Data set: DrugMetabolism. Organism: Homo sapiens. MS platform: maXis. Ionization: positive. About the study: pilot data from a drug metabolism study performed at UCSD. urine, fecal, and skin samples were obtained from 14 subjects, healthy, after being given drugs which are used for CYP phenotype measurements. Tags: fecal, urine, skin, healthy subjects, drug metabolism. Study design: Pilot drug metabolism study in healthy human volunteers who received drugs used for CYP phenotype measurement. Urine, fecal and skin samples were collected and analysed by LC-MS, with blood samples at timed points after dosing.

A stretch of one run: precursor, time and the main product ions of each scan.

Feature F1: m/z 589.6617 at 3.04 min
89.056 <0.46> 97.064 <0.26> 133.083 <0.94> 177.110 <1.00> 179.093 <0.34>
180.102 <0.38> 195.121 <0.31> 199.095 <0.32> 221.139 <0.41> 261.130 <0.42>
262.142 <0.52> 277.102 <0.48> 283.180 <0.44> 337.103 <0.97> 455.091 <0.29>
481.259 <0.48> 487.160 <0.36> 525.299 <0.41> 559.140 <0.39> 569.308 <0.75>
572.943 <0.33> 584.324 <0.38>

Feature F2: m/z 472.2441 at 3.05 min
94.060 <0.05> 116.068 <0.07> 168.064 <0.06> 168.098 <0.16> 180.100 <0.72>
181.096 <0.06> 261.113 <0.07> 275.180 <0.06> 293.186 <0.18> 294.190 <0.05>
303.170 <0.72> 304.175 <0.20> 305.188 <0.09> 337.104 <0.08> 345.144 <0.09>
347.161 <1.00> 348.163 <0.22> 453.303 <0.06> 459.915 <0.06> 469.237 <0.07>
470.246 <0.11> 472.242 <0.95>

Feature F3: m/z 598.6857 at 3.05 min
89.056 <0.16> 133.083 <0.31> 166.084 <0.09> 177.113 <0.12> 180.102 <0.08>
221.135 <0.12> 283.148 <0.06> 318.188 <0.06> 345.181 <0.49> 346.183 <0.17>
347.186 <0.11> 349.196 <0.06> 393.210 <0.07> 470.265 <0.47> 471.268 <0.46>
472.269 <0.12> 481.251 <0.06> 503.311 <0.08> 595.350 <1.00> 596.276 <0.08>
596.349 <0.63> 597.095 <0.06>

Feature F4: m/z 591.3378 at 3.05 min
89.053 <0.08> 133.082 <0.06> 177.117 <0.06> 180.100 <0.07> 275.099 <0.05>
277.105 <0.08> 337.102 <0.09> 343.167 <0.22> 344.172 <0.20> 345.177 <0.59>
346.175 <0.05> 349.179 <0.06> 365.142 <0.05> 366.130 <0.05> 433.405 <0.05>
469.256 <0.08> 470.265 <1.00> 471.271 <0.16> 523.270 <0.05> 575.302 <0.05>
589.320 <0.11> 589.669 <0.07>

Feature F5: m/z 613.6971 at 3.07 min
87.039 <0.21> 89.056 <0.58> 111.069 <0.14> 124.078 <0.13> 133.049 <0.21>
133.083 <1.00> 137.057 <0.16> 177.111 <0.27> 241.821 <0.16> 252.101 <0.13>
255.083 <0.18> 283.166 <0.17> 298.147 <0.13> 327.197 <0.17> 347.133 <0.12>
371.233 <0.16> 399.113 <0.19> 525.288 <0.19> 569.308 <0.24> 578.221 <0.15>
611.333 <0.26> 611.682 <0.14>

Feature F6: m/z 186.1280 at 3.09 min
75.024 <0.07> 95.012 <0.09> 119.997 <0.10> 127.090 <0.08> 128.947 <0.07>
132.962 <0.08> 145.102 <0.14> 153.053 <0.07> 154.061 <0.07> 163.115 <1.00>
164.118 <0.20> 165.045 <0.10> 168.110 <0.08> 173.043 <0.09> 179.982 <0.07>
181.018 <0.08> 181.034 <0.10> 181.127 <0.38> 181.954 <0.13> 182.038 <0.13>
183.119 <0.08> 186.129 <0.25>

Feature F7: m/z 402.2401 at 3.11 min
126.089 <0.33> 133.967 <0.06> 163.070 <0.14> 168.102 <0.07> 180.104 <0.08>
181.062 <0.06> 195.113 <0.07> 230.070 <0.06> 250.135 <0.06> 259.161 <0.07>
283.085 <0.07> 308.187 <0.09> 325.184 <0.06> 339.699 <0.11> 383.100 <0.07>
385.113 <0.06> 386.174 <0.08> 386.207 <0.13> 387.207 <0.06> 387.244 <0.06>
400.188 <0.11> 402.239 <1.00>

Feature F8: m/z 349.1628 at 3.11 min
133.026 <0.08> 139.072 <0.10> 155.099 <0.09> 168.069 <0.08> 168.104 <0.08>
175.036 <0.08> 177.082 <0.07> 185.078 <0.13> 195.049 <0.10> 199.128 <0.13>
215.035 <0.08> 220.999 <0.09> 226.154 <0.10> 246.143 <0.08> 277.028 <0.09>
297.986 <0.10> 309.156 <0.10> 310.113 <0.09> 338.159 <0.10> 338.717 <0.10>
347.183 <0.18> 349.165 <1.00>

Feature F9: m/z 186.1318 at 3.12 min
77.005 <0.08> 79.017 <0.05> 84.954 <0.03> 93.035 <0.07> 121.064 <0.04>
123.112 <0.04> 127.092 <0.26> 127.973 <0.06> 144.958 <0.03> 145.102 <0.14>
145.929 <0.04> 151.043 <0.03> 155.059 <0.05> 162.095 <0.05> 163.023 <0.03>
163.113 <1.00> 163.963 <0.03> 179.953 <0.04> 181.125 <0.62> 181.947 <0.06>
182.125 <0.07> 186.130 <0.21>

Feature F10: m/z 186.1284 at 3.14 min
83.082 <0.05> 93.032 <0.07> 105.928 <0.05> 107.043 <0.05> 109.038 <0.06>
117.976 <0.07> 118.025 <0.05> 121.061 <0.05> 127.093 <0.15> 132.957 <0.03>
145.051 <0.06> 145.104 <0.08> 147.105 <0.04> 162.005 <0.04> 163.114 <1.00>
164.114 <0.09> 168.100 <0.03> 180.018 <0.07> 181.124 <0.43> 181.945 <0.07>
182.124 <0.03> 186.128 <0.19>

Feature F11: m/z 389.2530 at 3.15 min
133.097 <0.05> 149.056 <0.09> 163.073 <0.04> 166.090 <0.05> 173.103 <0.05>
221.092 <0.05> 243.159 <0.07> 251.210 <0.05> 259.022 <0.04> 271.158 <0.06>
279.064 <0.04> 310.182 <0.04> 319.046 <0.04> 323.086 <0.04> 332.662 <0.05>
344.385 <0.05> 360.010 <0.05> 370.205 <0.07> 382.694 <0.06> 387.179 <0.10>
387.231 <0.07> 389.252 <1.00>

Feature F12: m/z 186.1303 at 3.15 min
79.017 <0.10> 93.031 <0.04> 95.074 <0.04> 97.057 <0.07> 101.035 <0.06>
103.053 <0.07> 127.088 <0.15> 128.947 <0.07> 141.046 <0.05> 145.081 <0.07>
145.103 <0.27> 145.859 <0.04> 153.954 <0.06> 163.112 <1.00> 164.981 <0.05>
167.138 <0.06> 172.032 <0.06> 181.002 <0.06> 181.066 <0.05> 181.123 <0.36>
181.948 <0.04> 186.129 <0.15>

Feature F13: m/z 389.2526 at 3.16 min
123.115 <0.06> 146.051 <0.06> 149.025 <0.11> 167.104 <0.06> 227.120 <0.05>
233.069 <0.06> 234.062 <0.05> 235.103 <0.06> 235.126 <0.06> 290.110 <0.06>
292.856 <0.06> 318.130 <0.05> 329.133 <0.07> 333.221 <0.05> 341.092 <0.06>
351.237 <0.10> 353.212 <0.05> 360.012 <0.06> 369.233 <0.05> 370.133 <0.06>
387.243 <0.06> 389.252 <1.00>

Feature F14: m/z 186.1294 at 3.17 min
107.048 <0.04> 121.056 <0.03> 127.090 <0.29> 145.078 <0.03> 145.102 <0.21>
154.961 <0.04> 155.974 <0.03> 162.006 <0.05> 163.114 <1.00> 163.940 <0.06>
164.116 <0.06> 165.010 <0.06> 175.997 <0.06> 176.967 <0.03> 179.014 <0.04>
181.126 <0.40> 186.126 <0.15>

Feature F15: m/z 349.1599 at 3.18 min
147.044 <0.06> 151.080 <0.05> 152.105 <0.06> 159.116 <0.05> 215.115 <0.10>
233.080 <0.06> 234.053 <0.06> 239.185 <0.06> 242.087 <0.05> 256.049 <0.06>
272.107 <0.07> 273.105 <0.05> 274.057 <0.07> 295.234 <0.06> 302.113 <0.05>
307.101 <0.07> 315.082 <0.05> 317.090 <0.05> 339.681 <0.06> 347.088 <0.05>
347.196 <0.05> 349.160 <1.00>

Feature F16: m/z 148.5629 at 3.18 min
105.028 <1.00> 148.562 <0.21>

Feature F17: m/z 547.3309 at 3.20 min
137.058 <0.03> 180.101 <0.04> 207.084 <0.03> 219.070 <0.03> 233.078 <0.05>
234.078 <0.03> 271.142 <0.04> 272.153 <0.04> 297.086 <0.02> 298.169 <0.11>
337.105 <1.00> 338.110 <0.19> 338.213 <0.03> 420.227 <0.02> 422.242 <0.07>
423.246 <0.07> 463.101 <0.03> 501.927 <0.02> 513.206 <0.03> 537.265 <0.02>
545.326 <0.08> 547.324 <0.15>

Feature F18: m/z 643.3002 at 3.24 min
129.055 <0.15> 149.057 <0.36> 150.041 <0.15> 168.099 <0.19> 213.010 <0.14>
244.088 <0.16> 294.914 <0.13> 305.191 <0.42> 315.119 <0.13> 327.070 <0.14>
329.182 <1.00> 337.106 <0.35> 345.109 <0.13> 401.127 <0.14> 463.529 <0.14>
490.099 <0.16> 500.240 <0.15> 566.688 <0.20> 629.781 <0.15> 640.214 <0.18>
640.390 <0.18> 640.434 <0.15>

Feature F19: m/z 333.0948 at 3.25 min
105.030 <0.04> 125.088 <0.02> 126.060 <0.02> 149.058 <1.00> 150.062 <0.17>
153.061 <0.02> 161.065 <0.02> 166.068 <0.03> 177.088 <0.04> 197.015 <0.02>
200.057 <0.02> 233.065 <0.02> 250.119 <0.02> 258.142 <0.02> 277.142 <0.02>
285.066 <0.03> 289.074 <0.02> 295.184 <0.02> 325.150 <0.02> 331.132 <0.03>
331.238 <0.02> 333.093 <0.11>

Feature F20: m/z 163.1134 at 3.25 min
89.055 <0.24> 95.002 <0.28> 105.028 <0.40> 127.091 <0.25> 128.100 <0.22>
139.983 <0.21> 140.064 <0.32> 146.064 <0.22> 149.063 <1.00> 150.059 <0.16>
150.841 <0.24> 151.068 <0.25> 152.986 <0.19> 163.111 <0.48>

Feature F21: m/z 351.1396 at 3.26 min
81.064 <0.20> 105.030 <0.17> 133.103 <0.16> 158.025 <0.14> 185.112 <0.15>
194.080 <0.15> 223.094 <0.20> 235.097 <0.20> 246.063 <0.19> 257.054 <0.14>
257.093 <0.16> 268.032 <0.14> 273.182 <0.15> 291.121 <0.23> 292.143 <0.19>
308.110 <0.19> 308.234 <0.14> 308.895 <0.21> 333.172 <0.15> 349.116 <0.17>
349.191 <0.65> 351.141 <1.00>

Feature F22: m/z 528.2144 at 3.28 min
166.088 <0.21> 179.110 <0.12> 180.101 <0.19> 233.089 <0.10> 291.176 <0.11>
316.015 <0.11> 343.115 <0.17> 365.226 <0.12> 366.151 <0.12> 403.135 <0.14>
429.214 <0.13> 445.072 <0.10> 451.233 <0.12> 452.671 <0.12> 453.208 <0.10>
504.159 <0.11> 510.220 <0.11> 525.281 <0.14> 526.180 <0.11> 526.271 <0.11>
526.326 <0.14> 528.214 <1.00>

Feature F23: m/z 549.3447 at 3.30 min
133.085 <0.04> 205.159 <0.04> 233.078 <0.15> 257.157 <0.04> 293.187 <0.03>
299.171 <0.07> 300.183 <0.10> 301.190 <0.03> 316.155 <0.03> 337.104 <1.00>
338.108 <0.10> 402.209 <0.03> 424.264 <0.10> 425.268 <0.05> 426.275 <0.06>
427.264 <0.04> 458.724 <0.03> 492.202 <0.03> 494.143 <0.05> 547.268 <0.05>
547.327 <0.04> 549.343 <0.25>

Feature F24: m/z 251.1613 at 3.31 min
105.032 <0.05> 127.081 <0.04> 165.137 <0.05> 189.091 <0.04> 206.025 <0.04>
207.153 <0.06> 208.167 <0.04> 209.115 <0.05> 229.036 <0.03> 232.082 <0.04>
232.121 <0.05> 233.114 <0.06> 233.147 <0.05> 237.184 <0.03> 249.071 <0.03>
251.160 <1.00>

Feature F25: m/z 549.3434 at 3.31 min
228.164 <0.02> 233.083 <0.03> 240.153 <0.02> 241.169 <0.02> 257.162 <0.02>
299.175 <0.27> 299.209 <0.02> 300.074 <0.02> 300.183 <0.35> 301.184 <0.07>
308.204 <0.01> 337.106 <0.26> 338.110 <0.08> 339.123 <0.03> 397.076 <0.01>
424.261 <0.11> 425.268 <0.16> 426.274 <0.06> 473.221 <0.01> 547.216 <0.02>
547.298 <0.04> 549.343 <1.00>

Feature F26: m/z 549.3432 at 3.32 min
80.054 <0.02> 163.120 <0.02> 233.079 <0.05> 260.147 <0.02> 261.107 <0.04>
271.145 <0.02> 299.179 <0.09> 300.183 <0.23> 301.185 <0.09> 315.166 <0.02>
337.106 <0.27> 338.106 <0.06> 344.146 <0.02> 410.210 <0.02> 424.262 <0.07>
425.267 <0.13> 426.261 <0.02> 508.697 <0.02> 515.685 <0.02> 547.243 <0.03>
547.323 <0.04> 549.343 <1.00>

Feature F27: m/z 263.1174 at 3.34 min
93.066 <0.14> 115.996 <0.16> 138.993 <0.16> 139.036 <0.12> 163.006 <0.12>
164.976 <0.12> 165.054 <0.10> 166.948 <0.15> 175.002 <0.16> 175.096 <0.18>
178.052 <0.18> 184.973 <0.09> 191.017 <0.11> 191.065 <0.10> 202.094 <0.18>
203.107 <0.12> 232.122 <0.15> 241.090 <0.13> 250.105 <0.26> 255.053 <0.17>
261.108 <1.00> 261.147 <0.21>

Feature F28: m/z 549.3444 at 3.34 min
124.079 <0.05> 153.094 <0.04> 199.137 <0.04> 233.081 <0.16> 241.127 <0.04>
245.116 <0.05> 275.133 <0.05> 299.177 <0.12> 300.182 <0.18> 301.187 <0.10>
307.181 <0.05> 337.108 <1.00> 338.110 <0.26> 424.260 <0.11> 425.265 <0.18>
426.147 <0.05> 426.274 <0.06> 427.286 <0.04> 462.093 <0.05> 482.700 <0.04>
547.281 <0.08> 549.345 <0.52>

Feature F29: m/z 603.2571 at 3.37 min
166.083 <0.04> 180.099 <0.03> 181.034 <0.02> 215.018 <0.03> 261.109 <0.14>
262.114 <0.05> 291.167 <0.02> 296.099 <0.03> 345.145 <0.02> 365.048 <0.02>
365.135 <1.00> 366.138 <0.25> 369.192 <0.05> 387.208 <0.08> 388.211 <0.02>
400.184 <0.02> 437.131 <0.02> 462.221 <0.02> 474.530 <0.02> 569.194 <0.02>
570.294 <0.02> 600.282 <0.02>

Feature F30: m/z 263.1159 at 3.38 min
99.041 <0.01> 122.084 <0.02> 132.070 <0.01> 187.115 <0.01> 194.105 <0.02>
195.093 <0.02> 214.211 <0.02> 256.099 <0.02> 256.164 <0.01> 261.110 <1.00>
261.193 <0.01> 263.115 <0.33>

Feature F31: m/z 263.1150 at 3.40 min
105.032 <0.03> 109.098 <0.03> 128.961 <0.02> 131.087 <0.03> 149.131 <0.02>
159.077 <0.02> 163.113 <0.02> 172.989 <0.02> 179.106 <0.02> 190.123 <0.03>
219.190 <0.02> 231.025 <0.02> 232.123 <0.03> 239.120 <0.03> 240.009 <0.02>
254.116 <0.03> 261.110 <1.00> 261.183 <0.02> 263.115 <0.31>

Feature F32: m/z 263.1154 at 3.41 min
93.066 <0.01> 123.116 <0.02> 137.032 <0.01> 163.112 <0.01> 207.036 <0.01>
233.097 <0.02> 243.029 <0.01> 247.129 <0.02> 253.021 <0.02> 261.057 <0.02>
261.109 <1.00> 263.116 <0.33>

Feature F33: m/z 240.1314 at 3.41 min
105.030 <0.23> 106.033 <0.01> 117.088 <0.09> 118.090 <0.01> 123.041 <0.02>
163.074 <1.00> 164.076 <0.12>

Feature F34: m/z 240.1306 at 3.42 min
99.077 <0.01> 105.030 <0.17> 106.033 <0.02> 117.088 <0.13> 123.041 <0.02>
163.074 <1.00> 164.078 <0.10>

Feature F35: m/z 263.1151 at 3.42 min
139.070 <0.02> 261.110 <1.00> 263.115 <0.26>

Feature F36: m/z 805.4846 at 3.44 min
165.138 <0.11> 180.100 <0.98> 181.098 <0.07> 205.098 <0.09> 209.128 <0.24>
223.065 <0.08> 261.116 <0.09> 305.185 <0.42> 306.194 <0.19> 329.212 <0.08>
388.215 <0.14> 422.981 <0.07> 501.303 <0.41> 502.318 <0.17> 513.307 <1.00>
514.313 <0.29> 585.308 <0.08> 597.448 <0.10> 598.377 <0.11> 624.029 <0.08>
691.687 <0.08> 805.483 <0.32>

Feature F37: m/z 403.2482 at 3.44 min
148.109 <0.09> 165.134 <0.11> 167.956 <0.10> 168.100 <0.47> 169.101 <0.23>
170.106 <0.09> 180.101 <1.00> 193.100 <0.10> 204.064 <0.11> 209.127 <0.12>
257.162 <0.24> 293.183 <0.25> 305.143 <0.09> 305.185 <0.37> 343.198 <0.21>
344.075 <0.09> 349.101 <0.09> 362.809 <0.09> 388.220 <0.46> 401.185 <0.14>
401.230 <0.11> 403.248 <0.24>

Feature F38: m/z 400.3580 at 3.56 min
105.030 <0.10> 115.971 <0.08> 133.969 <0.11> 149.057 <0.08> 151.978 <0.12>
163.073 <0.09> 179.108 <0.09> 189.107 <0.09> 189.123 <0.10> 279.207 <0.08>
291.060 <0.08> 295.982 <0.08> 312.089 <0.08> 316.996 <0.11> 319.041 <0.08>
335.188 <0.09> 357.187 <0.09> 366.999 <0.09> 377.010 <0.20> 382.257 <0.09>
398.327 <0.12> 400.358 <1.00>

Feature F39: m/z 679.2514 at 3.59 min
105.028 <0.03> 249.152 <0.04> 315.109 <0.04> 320.157 <0.03> 322.135 <0.03>
337.105 <0.62> 338.107 <0.10> 347.174 <0.03> 365.075 <0.03> 365.137 <1.00>
365.189 <0.04> 366.139 <0.16> 367.126 <0.05> 369.194 <0.05> 393.120 <0.04>
461.318 <0.03> 525.201 <0.03> 578.014 <0.03> 621.161 <0.03> 621.381 <0.04>
662.393 <0.03> 677.322 <0.03>

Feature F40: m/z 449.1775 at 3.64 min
137.096 <0.05> 147.074 <0.05> 149.022 <0.09> 149.058 <0.27> 157.098 <0.05>
163.071 <0.10> 169.118 <0.04> 193.119 <0.05> 209.118 <0.05> 215.142 <0.05>
255.030 <0.05> 327.139 <0.05> 337.214 <0.06> 389.208 <0.06> 393.765 <0.05>
412.281 <0.06> 428.801 <0.07> 429.267 <0.05> 430.290 <0.05> 433.312 <0.07>
447.257 <0.09> 449.176 <1.00>

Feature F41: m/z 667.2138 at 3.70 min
233.114 <0.02> 292.061 <0.03> 322.141 <0.02> 335.183 <0.03> 337.107 <0.41>
337.214 <0.04> 338.107 <0.10> 339.094 <0.02> 353.100 <1.00> 354.104 <0.23>
356.117 <0.03> 361.162 <0.03> 397.107 <0.04> 409.232 <0.04> 497.088 <0.04>
500.601 <0.03> 505.228 <0.03> 520.990 <0.03> 552.163 <0.02> 591.915 <0.03>
622.037 <0.04> 665.459 <0.03>

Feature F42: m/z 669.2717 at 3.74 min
165.129 <0.04> 317.130 <0.04> 318.074 <0.04> 325.300 <0.05> 337.105 <1.00>
338.111 <0.33> 353.100 <0.80> 354.105 <0.21> 357.037 <0.04> 359.042 <0.04>
365.139 <0.04> 489.235 <0.04> 512.362 <0.06> 549.223 <0.08> 550.237 <0.04>
609.254 <0.22> 609.309 <0.05> 610.257 <0.05> 622.006 <0.04> 666.333 <0.04>
667.310 <0.04> 669.273 <0.90>

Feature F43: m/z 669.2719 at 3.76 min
145.065 <0.04> 227.141 <0.09> 274.272 <0.05> 337.107 <0.34> 338.107 <0.07>
353.098 <0.29> 361.172 <0.04> 393.082 <0.05> 397.279 <0.04> 408.160 <0.05>
449.149 <0.04> 475.168 <0.04> 490.231 <0.05> 493.273 <0.05> 507.252 <0.04>
549.222 <0.05> 550.242 <0.07> 552.224 <0.04> 600.607 <0.04> 609.248 <0.22>
622.013 <0.07> 669.271 <1.00>

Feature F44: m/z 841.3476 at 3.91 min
184.073 <0.04> 195.127 <0.05> 213.128 <0.04> 229.089 <0.05> 233.096 <0.04>
339.202 <0.07> 340.209 <0.04> 351.145 <0.05> 353.171 <0.05> 523.291 <0.04>
529.297 <0.06> 628.042 <0.04> 681.423 <0.04> 688.961 <0.04> 721.304 <0.11>
722.318 <0.04> 741.302 <0.04> 781.331 <0.22> 782.320 <0.10> 814.127 <0.05>
817.101 <0.05> 841.341 <1.00>

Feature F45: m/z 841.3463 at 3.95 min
154.095 <0.02> 188.102 <0.02> 227.092 <0.03> 260.171 <0.02> 279.176 <0.05>
355.286 <0.03> 399.201 <0.03> 421.198 <0.03> 453.185 <0.06> 466.290 <0.03>
524.573 <0.02> 567.304 <0.03> 582.363 <0.03> 601.301 <0.03> 632.263 <0.03>
661.281 <0.04> 721.299 <0.05> 744.688 <0.03> 781.330 <0.13> 782.333 <0.08>
819.482 <0.03> 841.344 <1.00>

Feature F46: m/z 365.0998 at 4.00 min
149.010 <0.12> 152.975 <0.08> 162.977 <0.15> 180.988 <0.21> 197.040 <0.06>
198.998 <0.15> 202.897 <0.06> 205.082 <0.07> 215.185 <0.11> 223.131 <0.07>
224.140 <0.06> 232.120 <0.07> 237.064 <0.07> 289.230 <0.13> 305.094 <0.07>
307.221 <0.06> 315.188 <0.07> 335.227 <0.07> 347.298 <0.06> 363.163 <0.09>
363.189 <0.15> 365.101 <1.00>

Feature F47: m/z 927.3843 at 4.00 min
316.172 <0.04> 390.153 <0.03> 396.207 <0.04> 400.661 <0.04> 496.979 <0.04>
535.066 <0.05> 568.984 <0.05> 569.636 <0.04> 588.077 <0.05> 610.274 <0.04>
653.684 <0.04> 675.152 <0.04> 683.816 <0.04> 691.117 <0.04> 807.324 <0.10>
808.344 <0.04> 867.275 <0.06> 867.367 <0.34> 868.370 <0.12> 923.021 <0.04>
925.353 <0.04> 927.382 <1.00>

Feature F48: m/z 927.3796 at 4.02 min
119.083 <0.03> 145.093 <0.02> 221.155 <0.03> 261.153 <0.04> 263.140 <0.03>
336.703 <0.03> 351.207 <0.03> 357.730 <0.03> 365.207 <0.04> 425.223 <0.03>
451.274 <0.02> 550.752 <0.02> 567.257 <0.04> 641.026 <0.02> 687.279 <0.02>
807.338 <0.08> 867.367 <0.21> 868.322 <0.02> 868.376 <0.08> 869.368 <0.03>
924.459 <0.03> 927.383 <1.00>

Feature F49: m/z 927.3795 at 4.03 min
168.077 <0.04> 310.200 <0.03> 366.254 <0.05> 429.168 <0.03> 431.257 <0.03>
437.199 <0.05> 438.198 <0.03> 497.256 <0.03> 522.182 <0.03> 565.377 <0.03>
581.700 <0.03> 599.367 <0.03> 627.272 <0.03> 743.009 <0.04> 807.312 <0.04>
809.328 <0.03> 867.359 <0.16> 868.349 <0.06> 870.523 <0.04> 924.605 <0.03>
925.050 <0.03> 927.378 <1.00>

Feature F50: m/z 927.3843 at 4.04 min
180.109 <0.04> 204.090 <0.05> 208.098 <0.04> 219.101 <0.04> 452.662 <0.04>
566.279 <0.04> 567.245 <0.04> 612.344 <0.04> 663.486 <0.04> 675.592 <0.04>
748.331 <0.04> 807.321 <0.06> 807.351 <0.08> 808.364 <0.04> 867.374 <0.18>
868.380 <0.07> 885.075 <0.05> 893.040 <0.04> 923.002 <0.04> 924.021 <0.07>
925.445 <0.05> 927.379 <1.00>

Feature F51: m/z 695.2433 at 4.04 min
258.154 <0.04> 269.012 <0.03> 273.145 <0.05> 335.221 <0.08> 337.103 <0.47>
338.105 <0.07> 371.032 <0.03> 380.134 <0.03> 381.131 <1.00> 382.140 <0.18>
383.137 <0.05> 383.254 <0.04> 385.224 <0.05> 404.180 <0.04> 453.415 <0.04>
471.250 <0.04> 562.075 <0.03> 622.048 <0.05> 631.013 <0.04> 692.397 <0.04>
693.380 <0.05> 693.441 <0.12>

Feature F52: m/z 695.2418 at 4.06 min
89.059 <0.04> 220.998 <0.03> 258.105 <0.03> 317.086 <0.03> 335.216 <0.06>
337.107 <0.36> 338.099 <0.03> 360.060 <0.05> 365.136 <0.03> 379.167 <0.03>
381.072 <0.04> 381.132 <1.00> 382.134 <0.26> 383.140 <0.07> 385.157 <0.05>
390.227 <0.03> 464.136 <0.03> 515.615 <0.03> 534.927 <0.03> 611.232 <0.03>
692.465 <0.03> 693.385 <0.03>

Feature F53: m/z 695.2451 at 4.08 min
190.087 <0.03> 211.066 <0.04> 335.174 <0.04> 335.227 <0.08> 337.105 <0.61>
337.239 <0.07> 338.110 <0.10> 352.131 <0.03> 365.137 <0.05> 371.093 <0.03>
381.134 <1.00> 382.135 <0.18> 383.139 <0.04> 385.242 <0.06> 432.233 <0.05>
464.177 <0.04> 468.426 <0.03> 534.255 <0.04> 536.767 <0.04> 577.153 <0.03>
693.287 <0.04> 693.413 <0.04>

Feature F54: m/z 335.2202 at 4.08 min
140.115 <0.01> 144.053 <0.02> 149.058 <0.06> 150.060 <0.03> 151.108 <0.01>
163.143 <0.01> 194.164 <0.01> 245.117 <0.01> 245.162 <0.02> 267.042 <0.01>
270.027 <0.01> 275.211 <0.01> 276.879 <0.02> 286.860 <0.01> 287.168 <0.01>
294.904 <0.01> 300.233 <0.01> 304.039 <0.01> 317.216 <0.02> 333.206 <0.04>
333.313 <0.01> 335.220 <1.00>

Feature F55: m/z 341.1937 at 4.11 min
83.078 <0.09> 105.029 <0.18> 145.043 <0.08> 145.087 <0.09> 149.056 <0.09>
162.109 <0.10> 163.073 <0.67> 183.113 <0.06> 195.251 <0.07> 213.168 <0.09>
266.199 <0.07> 267.189 <0.08> 300.037 <0.07> 319.671 <0.06> 320.216 <0.10>
323.175 <0.08> 324.304 <0.06> 338.100 <0.08> 339.110 <0.64> 339.249 <0.36>
339.281 <0.14> 341.194 <1.00>

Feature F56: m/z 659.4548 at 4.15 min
165.106 <0.07> 225.165 <0.07> 229.190 <0.07> 321.270 <0.08> 337.104 <0.19>
337.259 <0.07> 339.096 <0.07> 342.166 <0.07> 355.255 <0.19> 357.277 <1.00>
358.289 <0.13> 373.271 <0.52> 374.279 <0.10> 413.259 <0.07> 420.244 <0.07>
469.044 <0.08> 470.059 <0.10> 533.317 <0.07> 619.225 <0.60> 620.226 <0.14>
637.210 <0.11> 656.410 <0.07>

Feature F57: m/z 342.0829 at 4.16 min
105.030 <0.80> 106.034 <0.08> 149.058 <1.00> 150.062 <0.05> 163.073 <0.08>
182.973 <0.02> 195.007 <0.03> 200.982 <0.06> 212.987 <0.06> 220.990 <0.02>
230.992 <0.04> 237.002 <0.02> 238.999 <0.19> 240.002 <0.03> 257.008 <0.06>
265.013 <0.09> 281.032 <0.03> 283.026 <0.88> 284.030 <0.13> 285.025 <0.10>
340.113 <0.07> 342.082 <0.16>

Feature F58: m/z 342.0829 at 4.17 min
105.030 <0.84> 106.033 <0.05> 149.058 <1.00> 150.061 <0.09> 163.074 <0.06>
182.971 <0.02> 194.975 <0.02> 200.986 <0.02> 212.983 <0.04> 220.988 <0.02>
230.993 <0.02> 239.000 <0.12> 257.012 <0.02> 265.016 <0.09> 267.020 <0.01>
281.032 <0.06> 283.026 <0.81> 284.028 <0.11> 285.030 <0.07> 287.022 <0.03>
340.113 <0.04> 342.082 <0.29>

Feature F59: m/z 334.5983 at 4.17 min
105.029 <0.18> 106.034 <0.02> 149.057 <1.00> 150.061 <0.43> 151.063 <0.05>
160.989 <0.02> 179.002 <0.04> 197.011 <0.05> 215.023 <0.09> 267.054 <0.04>
273.080 <0.01> 281.076 <0.01> 282.085 <0.01> 285.063 <0.06> 327.053 <0.01>

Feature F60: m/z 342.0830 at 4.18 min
105.029 <0.87> 106.034 <0.04> 149.058 <1.00> 150.061 <0.08> 151.063 <0.03>
163.074 <0.10> 200.981 <0.01> 212.985 <0.07> 220.990 <0.02> 237.006 <0.02>
238.999 <0.14> 240.001 <0.03> 257.014 <0.02> 265.016 <0.10> 267.018 <0.04>
281.030 <0.07> 283.025 <0.89> 284.032 <0.15> 285.029 <0.10> 286.027 <0.01>
340.113 <0.07> 342.085 <0.32>
